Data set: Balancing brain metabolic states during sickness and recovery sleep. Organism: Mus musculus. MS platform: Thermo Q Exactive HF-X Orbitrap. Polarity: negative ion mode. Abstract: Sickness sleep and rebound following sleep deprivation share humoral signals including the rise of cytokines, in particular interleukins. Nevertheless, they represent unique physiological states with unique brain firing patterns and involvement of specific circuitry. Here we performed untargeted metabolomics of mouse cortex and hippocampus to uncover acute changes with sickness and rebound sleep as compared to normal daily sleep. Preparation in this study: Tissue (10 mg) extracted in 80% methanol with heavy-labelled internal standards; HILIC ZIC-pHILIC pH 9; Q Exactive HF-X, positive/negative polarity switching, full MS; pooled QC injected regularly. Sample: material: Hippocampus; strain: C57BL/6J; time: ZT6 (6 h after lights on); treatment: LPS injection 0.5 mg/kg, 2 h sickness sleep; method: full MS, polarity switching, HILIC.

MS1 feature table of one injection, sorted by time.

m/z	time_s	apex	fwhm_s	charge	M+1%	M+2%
386.146	522	8.1e5	6	-	-	-
130.052	522	3.5e5	3	-	-	-
129.019	523	4.5e6	7	-	-	-
87.009	523	3.0e6	8	-	-	-
202.072	523	1.1e6	8	1	11	-
89.037	523	1.1e6	4	-	-	-
125.018	523	9.6e5	9	-	-	-
134.047	523	6.5e5	13	-	-	-
346.065	525	1.5e6	11	-	-	-
115.040	525	1.0e6	212	-	-	-
347.053	526	5.0e6	9	-	-	-
392.201	526	3.6e6	7	1	13	-
131.059	526	2.4e6	9	-	-	-
477.125	526	1.6e6	8	1	20	-
96.020	526	1.0e6	8	-	-	-
92.047	526	8.0e5	9	-	-	-
283.113	526	6.1e5	11	-	-	-
654.341	526	5.9e5	7	-	-	-
341.150	526	5.3e5	11	-	-	-
523.270	526	4.3e5	8	-	-	-
152.044	526	3.8e5	12	-	-	-
97.028	526	3.7e5	8	-	-	-
785.410	526	3.5e5	8	-	-	-
87.045	527	3.4e6	14	1	4	-
693.119	527	3.3e6	8	1	25	-
86.515	527	2.9e6	9	-	-	-
86.516	527	2.1e6	9	-	-	-
608.195	527	1.8e6	7	1	21	-
331.555	527	1.3e6	9	2	26	-
739.265	527	6.9e5	6	-	-	-
249.055	527	3.7e5	11	-	-	-
664.118	528	1.8e6	9	1	23	-
130.066	528	9.5e5	6	-	-	-
253.130	528	6.5e5	9	-	-	-
130.068	528	3.8e5	8	-	-	-
346.071	529	6.5e5	11	-	-	-
242.055	529	5.5e5	8	-	-	-
424.033	529	3.5e5	9	-	-	-
129.019	530	3.6e6	25	-	-	-
458.048	530	8.2e5	6	-	-	-
127.051	531	1.7e6	7	-	-	-
272.089	532	5.0e6	3	-	-	-
93.034	532	4.4e6	10	-	-	-
153.036	532	1.8e6	3	-	-	-
108.012	532	5.7e5	8	-	-	-
116.928	532	4.1e5	13	-	-	-
101.061	533	4.2e6	17	-	-	-
143.108	533	3.6e6	26	-	-	-
653.140	533	2.8e6	7	1	25	-
129.092	533	2.7e6	35	-	-	-
431.091	533	1.3e6	14	-	-	-
143.046	533	5.6e5	4	-	-	-
302.099	533	4.5e5	8	-	-	-
793.172	533	4.2e5	7	-	-	-
418.069	535	1.5e6	7	-	-	-
498.103	535	3.7e5	6	-	-	-
191.020	536	2.5e6	11	-	-	-
153.033	536	4.0e5	7	-	-	-
613.160	537	3.8e6	9	1	25	7
288.066	537	2.4e6	9	1	12	-
188.056	537	1.9e6	7	-	-	-
102.056	537	1.6e6	10	-	-	-
151.040	537	1.6e6	119	-	-	-
228.099	537	1.5e6	9	-	-	-
143.046	537	1.0e6	7	-	-	-
969.187	537	9.3e5	8	1	31	-
160.007	537	8.7e5	10	-	-	-
135.541	537	8.0e5	8	-	-	-
129.541	537	8.0e5	8	-	-	-
177.034	537	7.0e5	9	-	-	-
126.031	537	5.9e5	41	-	-	-
197.057	537	5.3e5	9	-	-	-
153.067	537	4.3e5	9	-	-	-
179.046	537	4.1e5	10	-	-	-
324.093	537	3.7e5	8	-	-	-
408.011	537	3.4e5	8	-	-	-
121.029	538	4.2e6	25	-	-	-
307.074	538	3.8e6	9	-	-	-
87.045	538	3.4e6	12	-	-	-
76.521	538	3.1e6	8	-	-	-
254.078	538	2.0e6	8	1	12	-
146.059	538	1.9e6	4	-	-	-
153.532	538	1.6e6	9	2	20	-
210.088	538	1.2e6	10	-	-	-
388.058	538	6.5e5	8	-	-	-
257.054	538	5.2e5	7	-	-	-
218.067	538	4.6e5	10	-	-	-
260.089	538	4.4e5	10	-	-	-
76.771	538	4.1e5	10	-	-	-
307.642	538	3.6e5	8	-	-	-
304.523	538	3.5e5	9	-	-	-
221.118	538	3.3e5	23	-	-	-
124.007	539	3.3e6	13	-	-	-
306.090	539	1.1e6	8	-	-	-
227.044	539	6.5e5	4	-	-	-
808.172	539	4.5e5	6	-	-	-
306.098	539	3.7e5	8	-	-	-
106.041	540	1.3e6	7	-	-	-
101.072	540	1.2e6	8	-	-	-
291.131	540	1.0e6	7	-	-	-
